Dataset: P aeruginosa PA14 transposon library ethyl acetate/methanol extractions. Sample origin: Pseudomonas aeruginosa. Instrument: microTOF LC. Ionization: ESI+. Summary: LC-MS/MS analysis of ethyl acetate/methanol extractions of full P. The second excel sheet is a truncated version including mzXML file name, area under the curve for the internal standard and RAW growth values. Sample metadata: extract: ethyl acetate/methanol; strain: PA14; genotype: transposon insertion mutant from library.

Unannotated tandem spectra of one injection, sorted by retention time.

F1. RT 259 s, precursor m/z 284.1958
284.1987 ... 248
268.1669 ... 88
240.1401 ... 125
226.1225 ... 108
212.1048 ... 146
199.1010 ... 81
198.0912 ... 1000
188.0701 ... 137
186.0609 ... 190
185.0843 ... 216
184.0763 ... 774
183.0690 ... 177
176.0733 ... 68
175.0613 ... 152
174.0536 ... 163
173.0855 ... 111
172.0767 ... 233
162.0561 ... 164
160.0739 ... 116
159.0679 ... 558
158.0608 ... 147
146.0585 ... 107

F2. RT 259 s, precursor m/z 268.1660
199.0975 ... 31
198.0913 ... 105
186.0895 ... 114
185.0830 ... 470
184.0759 ... 1000
173.0775 ... 29
172.0771 ... 184
168.0817 ... 91
159.0671 ... 312
145.0497 ... 20

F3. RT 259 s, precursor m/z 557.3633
547.9982 ... 49
505.2079 ... 60
440.0479 ... 60
379.2359 ... 41
373.8432 ... 60
354.1255 ... 62
298.2184 ... 66
295.2815 ... 55
289.2008 ... 117
288.1947 ... 986
286.1780 ... 745
284.1732 ... 66
273.2114 ... 111
272.2022 ... 1000
271.1951 ... 281
270.1874 ... 842
268.8260 ... 45
233.0635 ... 66
214.1849 ... 47
186.0946 ... 55
176.0686 ... 80
159.0721 ... 49

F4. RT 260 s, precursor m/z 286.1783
286.1813 ... 1000
240.1386 ... 92
226.1230 ... 54
212.1069 ... 82
199.0950 ... 136
198.0915 ... 695
188.0686 ... 54
186.0802 ... 83
185.0813 ... 137
184.0753 ... 579
183.0683 ... 124
176.0666 ... 50
175.0626 ... 138
174.0542 ... 66
172.0750 ... 252
162.0543 ... 187
160.0722 ... 77
159.0679 ... 500
158.0590 ... 184
156.0798 ... 43
146.0590 ... 40
130.0636 ... 41

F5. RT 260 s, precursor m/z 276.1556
274.1845 ... 1000
273.2032 ... 260
202.0868 ... 39
200.1046 ... 21
190.0822 ... 26
189.0712 ... 25
188.0710 ... 183
187.0820 ... 28
185.0784 ... 25
176.0652 ... 132
175.0620 ... 720
160.0691 ... 98
148.0777 ... 33
147.0676 ... 52
146.0631 ... 68
118.0638 ... 23

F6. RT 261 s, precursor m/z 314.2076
245.1035 ... 226
227.0881 ... 212
226.1190 ... 212
225.1092 ... 219
200.1100 ... 260
198.0899 ... 253
189.0450 ... 212
188.0592 ... 377
186.0982 ... 507
185.0784 ... 1000
185.0177 ... 240
184.0706 ... 514
183.0637 ... 226
175.0640 ... 568
174.0526 ... 349
173.0836 ... 363
172.0753 ... 795
162.0646 ... 288
160.0724 ... 363
159.0645 ... 712
158.0610 ... 342
146.0569 ... 281

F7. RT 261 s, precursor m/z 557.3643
371.0624 ... 27
337.1981 ... 22
289.1983 ... 52
288.1929 ... 132
287.1804 ... 112
286.1795 ... 730
273.2054 ... 50
272.2007 ... 412
271.1899 ... 89
270.1852 ... 1000
226.1190 ... 34
198.0940 ... 40
185.0870 ... 29
159.0630 ... 44

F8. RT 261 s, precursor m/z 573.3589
288.1935 ... 190
287.1814 ... 194
286.1797 ... 1000
185.0870 ... 22
159.0657 ... 22

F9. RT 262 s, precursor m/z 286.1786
286.1811 ... 1000
284.2001 ... 60
240.1392 ... 49
212.1043 ... 48
202.0859 ... 49
199.0947 ... 46
198.0911 ... 420
188.0712 ... 84
186.0844 ... 117
185.0802 ... 90
184.0755 ... 367
183.0680 ... 95
176.0699 ... 68
175.0627 ... 299
174.0557 ... 48
173.0808 ... 52
172.0749 ... 272
162.0549 ... 201
160.0726 ... 66
159.0667 ... 667
158.0598 ... 124
146.0587 ... 68

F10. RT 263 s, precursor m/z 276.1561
274.1817 ... 1000
273.2033 ... 177
242.1532 ... 50
202.0860 ... 48
189.0759 ... 42
188.0685 ... 129
186.0768 ... 31
176.0636 ... 77
175.0623 ... 652
174.0550 ... 41
173.0814 ... 28
161.0741 ... 38
160.0698 ... 68
159.0657 ... 40
147.0676 ... 112
146.0565 ... 58

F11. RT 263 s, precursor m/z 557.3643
476.9869 ... 41
454.7149 ... 44
435.7785 ... 75
329.1122 ... 33
293.1488 ... 52
289.1966 ... 106
288.1980 ... 539
287.1823 ... 65
286.1839 ... 354
286.0871 ... 39
284.2014 ... 46
274.2134 ... 39
273.2039 ... 154
272.1998 ... 1000
271.1881 ... 209
270.1872 ... 904
237.1090 ... 42
211.1541 ... 39
198.0988 ... 54
184.0824 ... 39
162.0889 ... 52
159.0680 ... 44

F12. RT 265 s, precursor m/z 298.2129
296.2003 ... 423
221.0676 ... 42
212.1005 ... 97
211.0925 ... 55
210.0905 ... 47
206.9977 ... 42
200.1028 ... 47
198.0900 ... 173
196.0717 ... 56
188.0647 ... 62
186.0884 ... 77
184.0772 ... 168
183.0668 ... 53
174.0887 ... 40
173.0855 ... 183
172.0751 ... 1000
160.0743 ... 98
159.0685 ... 882
158.0594 ... 82
147.0678 ... 54
146.0569 ... 94
130.0644 ... 43

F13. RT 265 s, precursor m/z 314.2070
314.2113 ... 1000
312.1897 ... 198
296.1951 ... 194
245.1077 ... 259
227.0978 ... 133
216.0992 ... 166
199.0961 ... 192
198.0870 ... 158
196.0766 ... 196
188.0734 ... 124
186.0894 ... 196
185.0851 ... 385
184.0746 ... 568
183.0676 ... 196
175.0620 ... 354
173.0786 ... 143
172.0767 ... 490
162.0570 ... 248
160.0745 ... 114
159.0670 ... 793
158.0596 ... 171
120.0460 ... 112

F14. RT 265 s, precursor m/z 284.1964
284.1991 ... 1000
268.1780 ... 78
226.1226 ... 95
212.1037 ... 126
202.0842 ... 164
201.0825 ... 95
199.0971 ... 194
198.0925 ... 622
188.0680 ... 182
186.0576 ... 468
185.0804 ... 201
184.0766 ... 359
183.0686 ... 158
176.0721 ... 75
175.0650 ... 622
174.0596 ... 110
172.0758 ... 383
162.0546 ... 86
160.0745 ... 237
159.0670 ... 825
158.0591 ... 172
146.0578 ... 154

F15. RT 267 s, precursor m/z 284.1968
284.2005 ... 1000
212.8806 ... 40
202.0808 ... 42
200.0983 ... 64
199.0936 ... 99
198.0895 ... 411
188.0708 ... 132
186.0579 ... 178
185.0829 ... 84
184.0748 ... 204
183.0702 ... 91
176.0702 ... 51
175.0618 ... 249
173.0817 ... 93
172.0803 ... 244
171.0692 ... 44
160.0739 ... 109
159.0665 ... 905
158.0617 ... 96
147.0446 ... 38
146.0585 ... 260
130.0613 ... 42

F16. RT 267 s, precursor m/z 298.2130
298.2170 ... 1000
296.2010 ... 119
216.1054 ... 22
212.1080 ... 39
210.0887 ... 32
200.1062 ... 31
198.0912 ... 121
188.0693 ... 21
186.0895 ... 51
185.0811 ... 27
184.0746 ... 74
183.0731 ... 24
175.0633 ... 22
174.0560 ... 53
173.0810 ... 181
172.0759 ... 404
162.0565 ... 21
160.0712 ... 78
159.0673 ... 545
158.0630 ... 32
154.0595 ... 27
146.0589 ... 27

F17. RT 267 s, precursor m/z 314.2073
314.2113 ... 1000
312.1963 ... 85
238.1211 ... 96
226.1163 ... 88
216.1013 ... 207
198.0954 ... 117
188.0647 ... 137
186.0855 ... 97
185.0840 ... 157
184.0733 ... 519
183.0644 ... 122
176.0708 ... 178
175.0627 ... 200
174.0532 ... 162
173.0732 ... 97
172.0721 ... 241
170.0645 ... 94
162.0531 ... 86
160.0738 ... 241
159.0651 ... 514
158.0601 ... 263
146.0569 ... 85

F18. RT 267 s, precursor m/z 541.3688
273.2039 ... 119
272.2009 ... 1000
271.1897 ... 66
270.1850 ... 517

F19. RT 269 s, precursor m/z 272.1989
272.2021 ... 1000
270.1857 ... 131
198.0942 ... 7
188.0710 ... 10
186.0880 ... 23
185.0830 ... 36
184.0753 ... 122
175.0625 ... 29
173.0813 ... 28
172.0758 ... 155
168.0795 ... 13
160.0724 ... 30
159.0676 ... 300
158.0584 ... 11
147.0665 ... 10
146.0590 ... 7
145.0511 ... 6
130.0640 ... 7

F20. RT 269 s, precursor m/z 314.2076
314.2122 ... 1000
296.1938 ... 69
212.1039 ... 63
202.0857 ... 98
198.0922 ... 57
188.0686 ... 113
186.0866 ... 57
185.0797 ... 133
184.0739 ... 331
183.0675 ... 71
176.0668 ... 82
175.0633 ... 218
174.0535 ... 143
173.0773 ... 114
172.0768 ... 362
162.0518 ... 129
161.0762 ... 54
160.0723 ... 141
159.0660 ... 594
158.0606 ... 83
156.0753 ... 54
144.0404 ... 71

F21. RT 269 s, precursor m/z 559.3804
349.0404 ... 23
337.0696 ... 22
319.1405 ... 26
317.0941 ... 22
298.9178 ... 29
298.2214 ... 28
290.2099 ... 40
289.2033 ... 178
288.1937 ... 1000
276.1593 ... 43
274.2004 ... 70
273.2039 ... 121
272.2025 ... 583
271.1900 ... 180
270.1861 ... 734
185.0871 ... 44
159.0682 ... 74

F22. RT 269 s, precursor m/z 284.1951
284.1979 ... 439
254.1495 ... 48
226.1249 ... 60
202.0906 ... 53
200.0840 ... 81
198.0906 ... 167
188.0728 ... 91
187.0575 ... 113
186.0585 ... 508
185.0830 ... 148
184.0745 ... 338
176.0768 ... 51
175.0625 ... 706
174.0545 ... 142
173.0786 ... 57
172.0753 ... 440
162.0536 ... 177
159.0668 ... 1000
158.0567 ... 58
147.0635 ... 105
146.0587 ... 260
144.0768 ... 47

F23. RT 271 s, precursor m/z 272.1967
272.2005 ... 1000
270.1855 ... 405
200.1032 ... 10
199.0946 ... 20
198.0896 ... 47
188.0705 ... 23
186.0858 ... 35
185.0819 ... 130
184.0749 ... 298
183.0696 ... 9
175.0614 ... 71
174.0912 ... 9
173.0770 ... 45
172.0755 ... 230
168.0815 ... 30
160.0693 ... 62
159.0667 ... 314
158.0639 ... 10
147.0658 ... 15
146.0628 ... 16

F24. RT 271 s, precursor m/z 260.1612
260.1652 ... 1000
258.1479 ... 43
216.1012 ... 19
200.1136 ... 12
191.0836 ... 15
190.0893 ... 14
189.0833 ... 22
188.0683 ... 76
186.0539 ... 78
184.0738 ... 17
176.0656 ... 105
175.0604 ... 474
174.0526 ... 45
172.0737 ... 19
170.9718 ... 13
162.0565 ... 16
159.0600 ... 34
158.0529 ... 16
147.0661 ... 102
146.0610 ... 31
133.0488 ... 15
130.0582 ... 40

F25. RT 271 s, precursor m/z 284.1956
284.1996 ... 764
240.1418 ... 59
202.0880 ... 87
201.0795 ... 53
200.0729 ... 93
198.0915 ... 242
188.0690 ... 267
187.0607 ... 63
186.0558 ... 1000
185.0810 ... 207
184.0768 ... 259
176.0740 ... 52
175.0622 ... 572
174.0565 ... 97
173.0756 ... 52
172.0738 ... 227
160.0691 ... 82
159.0654 ... 345
158.0647 ... 62
147.0677 ... 59
146.0612 ... 164
144.0762 ... 45

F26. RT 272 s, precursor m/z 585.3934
549.2812 ... 62
417.2840 ... 73
385.0542 ... 79
315.2125 ... 60
314.2126 ... 350
313.2013 ... 89
300.2193 ... 195
299.2186 ... 130
298.2181 ... 1000
297.1994 ... 65
296.2020 ... 173
288.1995 ... 320
286.1735 ... 79
275.1855 ... 65
272.2034 ... 211
270.1775 ... 176
230.1529 ... 89
224.0629 ... 89
210.0812 ... 89
194.9980 ... 108
185.0090 ... 62
130.0587 ... 81

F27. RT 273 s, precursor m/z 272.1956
270.1848 ... 1000
201.0733 ... 22
198.0888 ... 54
197.0686 ... 21
189.0717 ... 25
188.0681 ... 83
187.0884 ... 36
186.0725 ... 87
185.0836 ... 309
184.0742 ... 634
176.0710 ... 33
175.0615 ... 266
174.0853 ... 75
173.0792 ... 98
172.0754 ... 446
169.0812 ... 24
168.0809 ... 112
160.0704 ... 104
159.0662 ... 723
147.0674 ... 95
146.0590 ... 56
116.0501 ... 34

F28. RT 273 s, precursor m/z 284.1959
214.0763 ... 58
201.0744 ... 62
200.0675 ... 204
198.0915 ... 322
189.0787 ... 103
188.0707 ... 307
186.0562 ... 888
185.0801 ... 278
184.0762 ... 458
182.0902 ... 61
176.0676 ... 112
175.0612 ... 1000
174.0538 ... 156
173.0807 ... 98
172.0727 ... 245
168.0806 ... 98
160.0724 ... 75
159.0657 ... 278
154.0675 ... 74
147.0644 ... 101
146.0609 ... 145
132.0455 ... 69

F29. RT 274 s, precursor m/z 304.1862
304.1892 ... 274
302.2119 ... 951
300.6835 ... 87
286.1809 ... 156
284.8489 ... 115
242.1314 ... 87
228.0979 ... 115
214.0872 ... 139
188.0748 ... 115
186.0857 ... 219
176.0683 ... 87
175.0639 ... 1000
171.0635 ... 118
163.0561 ... 108
162.0605 ... 101
160.0585 ... 111
159.0689 ... 344
158.0568 ... 108
149.8326 ... 142
147.0678 ... 104
146.9982 ... 83
146.0569 ... 132

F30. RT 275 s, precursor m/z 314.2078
314.2122 ... 1000
296.2027 ... 125
245.1035 ... 49
216.1004 ... 64
212.1056 ... 52
202.0817 ... 48
198.0919 ... 49
196.0772 ... 52
188.0720 ... 90
186.0907 ... 54
185.0838 ... 92
184.0763 ... 228
183.0697 ... 51
176.0689 ... 46
175.0619 ... 255
174.0560 ... 54
173.0798 ... 154
172.0762 ... 381
162.0530 ... 82
160.0722 ... 101
159.0665 ... 665
158.0586 ... 218

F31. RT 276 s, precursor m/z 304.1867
302.2063 ... 826
301.1815 ... 83
284.1674 ... 156
244.1394 ... 95
209.0849 ... 76
202.0695 ... 76
200.0697 ... 122
199.0963 ... 73
192.0632 ... 199
190.0544 ... 70
189.0715 ... 153
188.0698 ... 147
186.0894 ... 165
179.1010 ... 92
175.0619 ... 1000
173.0620 ... 119
172.0740 ... 92
162.0567 ... 135
159.0637 ... 131
147.0680 ... 125
128.0459 ... 101
71.0468 ... 70

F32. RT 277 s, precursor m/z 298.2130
296.2032 ... 193
256.1656 ... 23
213.1110 ... 22
210.0911 ... 76
200.1039 ... 55
199.0962 ... 38
198.0915 ... 74
197.0817 ... 32
186.0923 ... 111
185.0833 ... 49
184.0743 ... 114
183.0654 ... 32
176.0685 ... 50
175.0658 ... 31
174.0824 ... 22
173.0818 ... 218
172.0754 ... 1000
160.0708 ... 107
159.0670 ... 829
158.0621 ... 21
145.0528 ... 50
130.0623 ... 22

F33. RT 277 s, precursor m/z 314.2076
314.2105 ... 1000
296.2006 ... 66
224.1061 ... 56
216.1005 ... 81
212.1105 ... 62
210.0902 ... 72
198.0899 ... 69
196.0768 ... 47
188.0680 ... 121
186.0813 ... 55
185.0819 ... 86
184.0770 ... 220
183.0674 ... 85
176.0685 ... 120
175.0605 ... 227
174.0617 ... 48
173.0781 ... 73
172.0766 ... 352
162.0534 ... 64
160.0742 ... 135
159.0675 ... 528
158.0580 ... 134

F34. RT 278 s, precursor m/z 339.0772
339.0809 ... 108
303.1647 ... 77
299.1825 ... 70
269.1081 ... 94
253.9464 ... 60
200.0687 ... 72
192.0597 ... 67
191.0419 ... 120
190.0321 ... 1000
189.0571 ... 75
186.0591 ... 406
180.0456 ... 79
174.0667 ... 60
163.0400 ... 62
162.0376 ... 58
161.0440 ... 72
160.0397 ... 474
158.0671 ... 72
126.0342 ... 72
121.0539 ... 130
111.0447 ... 67
70.9931 ... 89

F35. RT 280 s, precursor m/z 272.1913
270.1868 ... 972
247.9848 ... 107
242.1517 ... 189
228.1368 ... 110
214.1291 ... 128
202.0808 ... 210
200.0758 ... 224
189.0717 ... 85
188.0689 ... 278
187.0612 ... 89
186.0654 ... 299
185.0838 ... 470
184.0769 ... 459
175.0634 ... 1000
173.0828 ... 171
172.0768 ... 513
162.0487 ... 75
160.0684 ... 174
159.0668 ... 669
147.0681 ... 203
130.0662 ... 114
92.0590 ... 85

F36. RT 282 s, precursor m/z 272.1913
270.1845 ... 763
226.1001 ... 96
203.0823 ... 80
202.0844 ... 92
199.0962 ... 134
196.0679 ... 215
189.0715 ... 130
188.0649 ... 88
186.0594 ... 395
185.0830 ... 310
184.0742 ... 605
183.0550 ... 111
175.0637 ... 383
174.0529 ... 111
172.0734 ... 774
159.0676 ... 1000
158.0650 ... 88
146.0544 ... 142
130.0589 ... 84
123.0113 ... 149
93.0523 ... 119
84.9544 ... 283

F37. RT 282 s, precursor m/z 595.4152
563.3001 ... 91
457.2338 ... 69
428.1355 ... 71
399.2037 ... 77
397.2194 ... 103
376.9800 ... 69
314.1994 ... 80
299.2192 ... 200
298.2171 ... 1000
297.1989 ... 120
296.1870 ... 191
284.2018 ... 189
275.0484 ... 131
263.1224 ... 77
258.1486 ... 80
246.0453 ... 66
243.0649 ... 100
232.0524 ... 71
221.0394 ... 103
216.0921 ... 74
128.9852 ... 71
111.0380 ... 106

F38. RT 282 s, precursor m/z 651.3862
341.2723 ... 65
336.1927 ... 65
292.7021 ... 48
286.1847 ... 48
275.1132 ... 114
257.1051 ... 71
239.0883 ... 72
189.1497 ... 137
171.1375 ... 959
171.0655 ... 103
157.0489 ... 52
154.1310 ... 227
153.1281 ... 1000
137.1235 ... 43
135.1156 ... 70
129.0527 ... 64
111.1161 ... 83
111.0493 ... 55
102.0591 ... 50
97.0668 ... 53
85.0270 ... 59
83.0848 ... 44

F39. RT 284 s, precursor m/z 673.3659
528.3217 ... 204
527.3167 ... 578
504.2511 ... 134
503.2442 ... 623
441.6937 ... 130
427.2389 ... 106
400.9629 ... 109
382.2605 ... 289
381.2646 ... 1000
349.0762 ... 130
333.1082 ... 246
316.1130 ... 173
315.1043 ... 676
309.1537 ... 130
296.1581 ... 106
288.1937 ... 190
263.0473 ... 176
236.0603 ... 151
221.0393 ... 183
208.0262 ... 127
195.0160 ... 120
169.0518 ... 113

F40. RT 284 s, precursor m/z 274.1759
272.2961 ... 93
272.1977 ... 979
268.1781 ... 82
258.1485 ... 117
257.1458 ... 68
209.9705 ... 75
200.0687 ... 71
190.0807 ... 128
188.0648 ... 185
186.0510 ... 210
177.0339 ... 96
176.0684 ... 110
175.0621 ... 1000
173.0619 ... 100
172.0764 ... 203
160.0747 ... 75
159.0698 ... 217
158.0569 ... 103
151.1463 ... 89
147.0651 ... 100
146.0611 ... 103

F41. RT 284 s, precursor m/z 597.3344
561.3023 ... 122
543.2836 ... 111
415.2286 ... 148
409.1760 ... 100
356.2101 ... 80
327.0921 ... 80
314.2115 ... 1000
312.2215 ... 179
310.1763 ... 425
298.2129 ... 202
286.2156 ... 165
281.0534 ... 182
267.0312 ... 80
245.1005 ... 94
211.0587 ... 137
188.0211 ... 83
185.0091 ... 145
173.0871 ... 94
159.0709 ... 103
156.0837 ... 83
111.0447 ... 77
71.0521 ... 80

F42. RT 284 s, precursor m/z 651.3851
341.2763 ... 40
293.1242 ... 49
281.1283 ... 34
276.0111 ... 34
275.1137 ... 71
257.0961 ... 59
239.0920 ... 59
211.1031 ... 33
189.1470 ... 53
172.1375 ... 63
171.1375 ... 847
171.0598 ... 63
163.0537 ... 58
155.1375 ... 35
154.1270 ... 128
153.1266 ... 1000
153.0494 ... 105
149.0456 ... 34
136.1176 ... 45
135.1151 ... 300
95.0862 ... 36
71.0468 ... 34

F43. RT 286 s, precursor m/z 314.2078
314.2121 ... 1000
312.2337 ... 205
245.1087 ... 42
212.1073 ... 46
210.0935 ... 53
200.0986 ... 51
198.0918 ... 144
189.0832 ... 46
188.0723 ... 212
186.0839 ... 83
184.0752 ... 195
183.0722 ... 86
176.0681 ... 97
175.0632 ... 213
174.0561 ... 90
172.0741 ... 207
162.0528 ... 77
160.0735 ... 77
159.0679 ... 199
158.0597 ... 66
147.0682 ... 69
146.0551 ... 119

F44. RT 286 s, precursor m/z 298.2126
296.2025 ... 351
224.1076 ... 48
212.1078 ... 54
211.0961 ... 77
210.0920 ... 126
198.0969 ... 66
196.0764 ... 71
188.0784 ... 55
186.0904 ... 87
185.0862 ... 72
184.0748 ... 387
183.0657 ... 130
175.0611 ... 126
173.0806 ... 445
172.0763 ... 951
168.0814 ... 77
162.0488 ... 49
160.0713 ... 142
159.0689 ... 1000
158.0604 ... 66
147.0682 ... 59
146.0573 ... 79

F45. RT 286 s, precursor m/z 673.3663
666.0831 ... 132
635.6434 ... 146
561.2833 ... 125
537.2169 ... 146
527.3204 ... 286
503.2523 ... 271
472.0454 ... 157
466.2744 ... 107
387.2096 ... 118
382.2638 ... 361
381.2608 ... 1000
357.1896 ... 186
333.1086 ... 150
316.1080 ... 168
315.1077 ... 928
281.0540 ... 146
211.1302 ... 529
185.0181 ... 111
182.9863 ... 132
169.0439 ... 136
153.0238 ... 114
121.0821 ... 121

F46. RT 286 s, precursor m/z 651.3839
293.1210 ... 61
286.1851 ... 30
275.1139 ... 73
257.1070 ... 61
239.0887 ... 57
213.0737 ... 59
189.1471 ... 123
172.1409 ... 63
171.1386 ... 1000
171.0791 ... 51
157.0491 ... 50
154.1320 ... 116
153.1274 ... 947
153.0549 ... 61
136.1178 ... 97
135.1176 ... 242
115.0727 ... 36
111.0449 ... 69
97.0622 ... 63
93.0671 ... 30
85.0266 ... 70
69.0676 ... 37

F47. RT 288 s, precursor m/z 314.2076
314.2114 ... 1000
312.2300 ... 231
245.1051 ... 75
202.0864 ... 34
200.1029 ... 29
198.0900 ... 77
189.0755 ... 25
188.0699 ... 149
186.0859 ... 42
185.0835 ... 40
184.0795 ... 33
176.0672 ... 47
175.0620 ... 291
174.0528 ... 43
173.0794 ... 54
172.0752 ... 151
162.0526 ... 52
160.0742 ... 81
159.0668 ... 167
158.0591 ... 69
146.0589 ... 99
132.0449 ... 27

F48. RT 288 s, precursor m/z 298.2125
296.1993 ... 185
263.1229 ... 42
245.1064 ... 73
212.1034 ... 71
210.0916 ... 58
200.0932 ... 44
198.0886 ... 66
196.0726 ... 45
186.0851 ... 123
185.0828 ... 281
184.0751 ... 573
183.0709 ... 62
176.0721 ... 33
175.0653 ... 136
174.0507 ... 78
173.0816 ... 76
172.0755 ... 729
168.0756 ... 76
160.0778 ... 110
159.1809 ... 32
159.0680 ... 1000
146.0610 ... 76

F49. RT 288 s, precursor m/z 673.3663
673.3738 ... 858
543.2931 ... 90
529.3144 ... 93
528.3282 ... 193
527.3251 ... 175
504.2535 ... 180
503.2399 ... 316
413.2710 ... 105
391.0694 ... 90
382.2630 ... 180
381.2599 ... 918
378.7519 ... 105
367.1076 ... 95
357.1782 ... 111
316.1033 ... 93
315.1077 ... 1000
313.1228 ... 93
263.0449 ... 144
250.0509 ... 90
211.1295 ... 131
153.1320 ... 90
83.0384 ... 90

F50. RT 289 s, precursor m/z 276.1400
274.1773 ... 1000
273.2121 ... 85
259.1533 ... 66
227.1077 ... 91
202.0884 ... 110
189.0670 ... 66
188.0695 ... 242
176.0601 ... 96
175.0611 ... 739
172.0791 ... 69
147.0668 ... 184
137.0489 ... 58
129.0576 ... 77
120.0461 ... 69

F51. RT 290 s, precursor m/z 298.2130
298.2170 ... 1000
296.2030 ... 74
214.1253 ... 26
212.1069 ... 14
211.0889 ... 14
210.0925 ... 40
200.0991 ... 23
199.0869 ... 21
198.0918 ... 56
196.0844 ... 14
187.0956 ... 13
186.0886 ... 60
185.0822 ... 153
184.0744 ... 334
183.0696 ... 23
173.0793 ... 67
172.0767 ... 257
168.0768 ... 21
160.0713 ... 28
159.0670 ... 390
145.0495 ... 15
130.0659 ... 15

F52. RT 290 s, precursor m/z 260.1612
260.1643 ... 1000
258.1449 ... 35
243.0744 ... 22
216.9265 ... 26
199.1049 ... 27
198.0899 ... 19
189.0773 ... 46
188.0693 ... 118
187.1130 ... 23
186.0572 ... 75
176.0598 ... 21
175.0613 ... 544
173.1120 ... 31
163.0642 ... 20
160.0694 ... 34
159.0629 ... 40
147.0678 ... 120
146.0542 ... 82
144.0761 ... 24
131.0637 ... 34

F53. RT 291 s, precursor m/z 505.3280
502.3027 ... 42
319.9720 ... 40
243.0744 ... 45
225.1232 ... 46
199.1589 ... 46
189.1413 ... 83
171.1360 ... 409
168.0175 ... 46
154.1271 ... 89
153.1258 ... 1000
136.1175 ... 61
135.1167 ... 243
129.1226 ... 59
129.0607 ... 48
115.0702 ... 51
112.0544 ... 43
107.0840 ... 142
97.0603 ... 104
95.0861 ... 96
85.0248 ... 105
84.0870 ... 72
83.0847 ... 50

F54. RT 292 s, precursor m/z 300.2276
298.2161 ... 1000
198.0938 ... 46
186.0884 ... 86
185.0828 ... 176
184.0753 ... 299
173.0818 ... 53
172.0752 ... 268
168.0777 ... 46
160.0716 ... 66
159.0673 ... 457

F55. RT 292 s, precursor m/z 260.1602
260.1635 ... 1000
258.1507 ... 32
246.1451 ... 41
244.7670 ... 22
235.9329 ... 35
206.0816 ... 28
199.0961 ... 27
189.0713 ... 60
188.0699 ... 106
186.0550 ... 94
176.0676 ... 93
175.0610 ... 676
174.0527 ... 23
172.0776 ... 32
162.0566 ... 26
159.0682 ... 26
147.0664 ... 65
146.0548 ... 64
130.0587 ... 30

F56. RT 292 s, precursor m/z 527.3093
433.2279 ... 232
382.2639 ... 110
381.2656 ... 864
379.2479 ... 132
373.1529 ... 175
358.1911 ... 360
357.1879 ... 995
355.2242 ... 114
331.1392 ... 263
314.2063 ... 136
300.2306 ... 123
298.2348 ... 114
275.1856 ... 127
269.1497 ... 140
256.1246 ... 110
240.1716 ... 136
239.1157 ... 136
237.0307 ... 118
212.1280 ... 145
211.1302 ... 1000
180.1515 ... 123
169.0474 ... 127

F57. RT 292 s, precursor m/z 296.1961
296.2000 ... 169
211.0982 ... 64
210.0883 ... 114
199.0883 ... 28
198.0921 ... 141
196.0713 ... 35
186.0900 ... 205
185.0843 ... 441
184.0754 ... 1000
183.0709 ... 70
177.0424 ... 38
173.0805 ... 52
172.0757 ... 322
170.0563 ... 25
168.0792 ... 124
163.9282 ... 27
160.0712 ... 43
159.0663 ... 296
156.0757 ... 71
146.0570 ... 25
117.0755 ... 30
84.9544 ... 23

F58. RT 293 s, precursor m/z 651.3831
293.1245 ... 48
275.1094 ... 91
257.1027 ... 93
239.0867 ... 48
189.1482 ... 111
172.1386 ... 69
171.1369 ... 790
171.0621 ... 65
155.0660 ... 33
154.1308 ... 78
153.1271 ... 1000
153.0513 ... 73
147.0678 ... 39
136.1196 ... 54
135.1142 ... 124
130.0587 ... 28
129.0552 ... 109
111.1186 ... 44
111.0405 ... 34
97.0667 ... 27
85.0282 ... 26
83.0465 ... 65

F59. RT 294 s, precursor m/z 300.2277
298.2162 ... 1000
198.0886 ... 35
186.0887 ... 57
185.0817 ... 176
184.0758 ... 220
173.0806 ... 73
172.0739 ... 292
168.0791 ... 37
160.0707 ... 44
159.0685 ... 331

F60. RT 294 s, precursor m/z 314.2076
314.2116 ... 1000
312.2239 ... 77
226.1190 ... 38
212.1084 ... 40
202.0871 ... 41
199.0924 ... 44
198.0910 ... 227
189.0788 ... 49
188.0697 ... 98
185.0822 ... 51
184.0751 ... 189
176.0665 ... 46
175.0638 ... 283
174.0537 ... 101
173.0823 ... 41
172.0747 ... 124
162.0556 ... 58
160.0753 ... 92
159.0677 ... 290
158.0611 ... 60
147.0639 ... 42
146.0593 ... 100

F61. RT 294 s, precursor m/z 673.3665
537.2338 ... 82
528.3251 ... 109
527.3183 ... 363
503.2450 ... 517
409.1631 ... 119
391.0938 ... 149
382.2624 ... 162
381.2608 ... 980
357.1884 ... 135
333.1173 ... 154
331.1440 ... 134
316.1042 ... 139
315.1064 ... 1000
263.1189 ... 75
263.0432 ... 92
245.0293 ... 78
229.0715 ... 78
211.1351 ... 319
187.0610 ... 73
185.0045 ... 99
171.0696 ... 73
85.0276 ... 85

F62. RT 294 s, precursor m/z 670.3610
537.2241 ... 274
527.3188 ... 254
503.2385 ... 435
415.2330 ... 196
409.1752 ... 314
391.1632 ... 219
381.2654 ... 847
373.1540 ... 208
333.1177 ... 173
331.1391 ... 228
315.1042 ... 1000
305.1301 ... 265
299.1117 ... 291
263.0449 ... 363
245.0265 ... 346
211.1286 ... 205
203.0212 ... 257
185.0138 ... 236
183.0024 ... 248
177.0086 ... 254
171.1387 ... 231
171.0637 ... 288

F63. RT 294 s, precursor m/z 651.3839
293.1247 ... 57
275.1138 ... 65
257.1032 ... 71
239.0923 ... 72
189.1465 ... 77
172.1406 ... 77
171.1371 ... 832
171.0625 ... 31
154.1299 ... 114
153.1263 ... 1000
153.0543 ... 47
147.0625 ... 28
136.1198 ... 32
135.1160 ... 249
129.0548 ... 28
111.1157 ... 32
111.0480 ... 28
107.0860 ... 25
93.0702 ... 23
85.0265 ... 64
83.0452 ... 21
